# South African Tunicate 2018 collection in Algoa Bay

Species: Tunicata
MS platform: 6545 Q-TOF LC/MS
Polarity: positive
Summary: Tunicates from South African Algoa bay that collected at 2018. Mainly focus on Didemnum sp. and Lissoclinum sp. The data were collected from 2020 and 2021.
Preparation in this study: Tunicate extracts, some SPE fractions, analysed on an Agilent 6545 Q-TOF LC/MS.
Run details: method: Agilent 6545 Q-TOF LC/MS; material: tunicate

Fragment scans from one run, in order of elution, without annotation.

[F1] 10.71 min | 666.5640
strong (>30%): 350.2319 85.0292 382.2630 350.2777 248.2026 276.1915
medium (5-30%): 105.0679 433.3768 277.1757 642.4971

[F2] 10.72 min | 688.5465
strong (>30%): 688.5380
medium (5-30%): 241.0028 428.4012
weak (<5%): 674.5801 463.3424 268.1889

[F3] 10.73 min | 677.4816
strong (>30%): 177.1256 660.5571 235.0576 327.1962 661.4475 661.6280 467.3679 633.4810
medium (5-30%): 437.5248

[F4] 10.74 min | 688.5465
strong (>30%): 688.5459
medium (5-30%): 436.2992 293.2778
weak (<5%): 435.2999 656.5231 673.5634 420.2440 625.4604 250.1409 542.4316

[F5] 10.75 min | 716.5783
strong (>30%): 716.5808 435.3484 133.1013
medium (5-30%): 311.2701 591.5043 632.4775
weak (<5%): 219.1419

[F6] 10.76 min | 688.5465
strong (>30%): 688.5454
weak (<5%): 322.2711 660.5590 657.5671 447.2607 421.3120 350.2444 673.5047

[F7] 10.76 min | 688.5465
strong (>30%): 55.0552 128.0655 405.2664 275.1606 74.0596
medium (5-30%): 571.4099

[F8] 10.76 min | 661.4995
strong (>30%): 661.5009
medium (5-30%): 235.1509 197.1342 523.4699 316.3209 173.1333
weak (<5%): 270.1978 569.6424 406.2602

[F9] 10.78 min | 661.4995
strong (>30%): 661.5028 229.1047
medium (5-30%): 181.1561 405.2552 644.4922 646.6092 628.5167
weak (<5%): 283.2053

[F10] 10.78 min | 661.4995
strong (>30%): 69.0693
medium (5-30%): 165.0890 359.2709 350.2422 320.2584

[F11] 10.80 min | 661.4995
strong (>30%): 661.4969
medium (5-30%): 522.4749
weak (<5%): 372.2220

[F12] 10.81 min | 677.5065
strong (>30%): 677.5148
medium (5-30%): 620.5128 635.4900 582.5126 291.1982

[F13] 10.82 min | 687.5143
strong (>30%): 687.5159
medium (5-30%): 57.0702 482.4146 405.2732 422.2658 671.5688

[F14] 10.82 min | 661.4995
strong (>30%): 661.4958
medium (5-30%): 123.0845
weak (<5%): 643.4840

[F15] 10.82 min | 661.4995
strong (>30%): 661.5027 156.0751 72.0893 117.0686 349.2313 332.2210 319.2269 508.3697 350.2381 155.0837

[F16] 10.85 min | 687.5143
strong (>30%): 687.5143
medium (5-30%): 349.2307

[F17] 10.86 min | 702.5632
strong (>30%): 550.4408 702.5596 551.4460
medium (5-30%): 155.1050 604.4891 586.4784 406.3651 587.4873 179.0639 659.4667

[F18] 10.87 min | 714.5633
strong (>30%): 714.5660 436.3146
medium (5-30%): 647.5801 362.3420 451.3335 638.5329 679.5142 684.5482

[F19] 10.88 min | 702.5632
strong (>30%): 702.5654
medium (5-30%): 586.4786 550.4361 670.5778 475.3958
weak (<5%): 587.4902 464.3658 229.1388 658.4943 653.4744

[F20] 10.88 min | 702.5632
strong (>30%): 586.4800 702.5609 550.4424
medium (5-30%): 551.4526 587.4812 674.5550 660.5332 533.4301 684.5536 573.4141

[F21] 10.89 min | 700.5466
strong (>30%): 586.4770 532.4345
medium (5-30%): 633.5190 568.4902 490.4307 672.5843

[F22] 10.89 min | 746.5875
strong (>30%): 746.5859
medium (5-30%): 280.1877 550.4038 504.4371 532.4023 700.5159 393.2971 506.4510
weak (<5%): 501.3884

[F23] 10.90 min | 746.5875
strong (>30%): 746.5869 630.5087 275.1237 653.5197 93.0685 714.5521
medium (5-30%): 361.2380 535.4306 656.5162 632.5091

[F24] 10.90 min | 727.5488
strong (>30%): 237.1122 585.4518 727.5560 463.3486
medium (5-30%): 725.7660

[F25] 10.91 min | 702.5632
strong (>30%): 702.5630
medium (5-30%): 319.1877
weak (<5%): 578.4679 615.5076 670.5692 684.5151

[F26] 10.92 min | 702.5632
strong (>30%): 702.5628 586.4796 615.5168
medium (5-30%): 614.5167 587.4846 413.2660 588.4147 634.5309 532.4345 520.3909

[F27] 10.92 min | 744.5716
strong (>30%): 744.5638 409.2919 602.4657 641.5030 662.4738 457.3075 617.0554 642.4973 250.1037 630.5038

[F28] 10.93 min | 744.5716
strong (>30%): 643.5159 744.5771 418.2272 633.4525 642.5054 612.4857 565.4720 630.5044 685.5623
medium (5-30%): 522.4521

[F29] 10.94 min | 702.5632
strong (>30%): 702.5634 533.4133 614.5161 672.5504
medium (5-30%): 432.2784 686.5552
weak (<5%): 578.4761

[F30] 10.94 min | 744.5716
strong (>30%): 744.5701
medium (5-30%): 520.3890 628.4119 714.5574 565.4617 727.5776 716.5806
weak (<5%): 477.3217

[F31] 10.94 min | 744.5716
strong (>30%): 744.5734 279.2336 603.4812 409.3002 716.5795 239.1072 632.4863 547.4469 533.2847 508.4655

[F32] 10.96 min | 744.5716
strong (>30%): 744.5777 59.0602 391.2129
medium (5-30%): 517.3552 610.5423 633.4926 669.5612 546.4454 658.5032 602.4470

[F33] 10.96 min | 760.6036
strong (>30%): 760.6103 566.3436 510.3136 269.0601 520.4339 270.0146 731.5647 684.6126 717.4487 730.5933

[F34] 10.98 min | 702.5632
strong (>30%): 702.5591
medium (5-30%): 475.3576 398.1976
weak (<5%): 643.4554 475.4146

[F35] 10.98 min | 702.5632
strong (>30%): 702.5640 642.5256 614.5060
medium (5-30%): 171.1397 534.4489 480.2647 632.5229 641.4670 433.2974 670.5426

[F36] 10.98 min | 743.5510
strong (>30%): 185.0739 438.3325 685.5176 642.4981 727.5536 354.0668
medium (5-30%): 437.2853

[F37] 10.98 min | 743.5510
strong (>30%): 642.5050 81.0688 716.5788 564.4549 643.5067 644.5103 548.4627 714.5609 491.2941
medium (5-30%): 239.1398

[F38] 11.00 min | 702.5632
strong (>30%): 702.5605
medium (5-30%): 287.2172 233.1157 645.3160 139.1085 638.5052 687.5646
weak (<5%): 478.3244 251.0948

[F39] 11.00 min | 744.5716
strong (>30%): 744.5738 642.5098
medium (5-30%): 619.4547 640.4645 643.5065 604.4453 728.5624 645.5171 549.0605
weak (<5%): 564.4559

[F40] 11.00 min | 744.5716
strong (>30%): 642.5063 643.5086 259.1650 147.0402
medium (5-30%): 564.4553 225.0713 642.4468 644.5093 563.4782 535.4377

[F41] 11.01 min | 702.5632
strong (>30%): 702.5621
medium (5-30%): 600.5219 614.3098 614.5025 614.5414
weak (<5%): 673.4973 668.5472

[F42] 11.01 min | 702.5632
strong (>30%): 702.5616
medium (5-30%): 614.5118 393.2045 633.5196 578.4684 268.1898 579.4795 400.2894 521.4113 335.1862

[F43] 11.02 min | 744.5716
strong (>30%): 744.5717
medium (5-30%): 642.5084 729.5773 243.1759 643.5129 578.4836 685.5447
weak (<5%): 519.3337

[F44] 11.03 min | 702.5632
strong (>30%): 702.5663
medium (5-30%): 475.3985 614.5082 579.4716
weak (<5%): 687.5111 694.8750 640.5256 266.8509

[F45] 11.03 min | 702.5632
strong (>30%): 702.5659 614.5114
medium (5-30%): 579.4767 578.4728 153.0904 615.5231 684.5533 572.4164 633.5164 178.1590

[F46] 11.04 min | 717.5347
strong (>30%): 717.5305 83.0704 178.0958 686.5378
medium (5-30%): 687.5308 478.4113

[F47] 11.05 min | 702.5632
strong (>30%): 702.5654
medium (5-30%): 578.4755 614.5090 670.5384 615.5142 670.5648 632.5187 638.5037 184.0695 123.0794

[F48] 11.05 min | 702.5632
strong (>30%): 232.0837 689.5099 616.2665
medium (5-30%): 578.4763 580.4789 638.5142 341.1989 406.3022

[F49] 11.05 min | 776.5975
strong (>30%): 776.6032 548.4661
medium (5-30%): 449.2615 662.4688 744.5832 746.5228 743.5047

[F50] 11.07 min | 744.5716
strong (>30%): 744.5752 633.5275 602.4739
medium (5-30%): 565.4468 564.4554 589.3503 714.5611 532.4343 632.4949 642.5191

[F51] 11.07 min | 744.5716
strong (>30%): 564.4593 744.5626 546.4432 604.4883 700.4847 646.5032
medium (5-30%): 632.4872 535.4280 642.5195 697.5825

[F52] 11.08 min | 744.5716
strong (>30%): 100.0823 108.0404 534.4523 154.0465 463.3889 660.5032 612.4769 81.0308 125.0006 505.4429

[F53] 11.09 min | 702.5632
strong (>30%): 702.5633
medium (5-30%): 578.4679 644.4893 558.4449
weak (<5%): 603.4714 602.9004

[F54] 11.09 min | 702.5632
strong (>30%): 57.0698 578.4682
medium (5-30%): 435.2603 67.0553 151.0720 643.5367

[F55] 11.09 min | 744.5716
strong (>30%): 744.5716 564.4664
medium (5-30%): 303.2680 712.5646 532.4230 529.3843 687.5304
weak (<5%): 507.4314

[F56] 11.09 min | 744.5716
strong (>30%): 564.4576
medium (5-30%): 565.4626 392.2779 548.4631 744.5764 646.5139 178.1197 628.4902 645.5261 203.1026

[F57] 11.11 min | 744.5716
strong (>30%): 744.5758 714.5627
medium (5-30%): 565.4671 632.4869 557.4583 701.5790 698.5283
weak (<5%): 150.0655 567.4750

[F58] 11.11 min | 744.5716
strong (>30%): 564.4618 565.4547 702.5927
medium (5-30%): 646.5019 744.5760 272.1825 488.3328 647.4998 604.4801 461.2804

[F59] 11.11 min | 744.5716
strong (>30%): 253.1032 646.4979 564.4614 565.4666 558.4910 571.4453 642.5153 451.2747
medium (5-30%): 684.5535 475.2511

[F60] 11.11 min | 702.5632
strong (>30%): 702.5644
medium (5-30%): 482.3913 161.1301
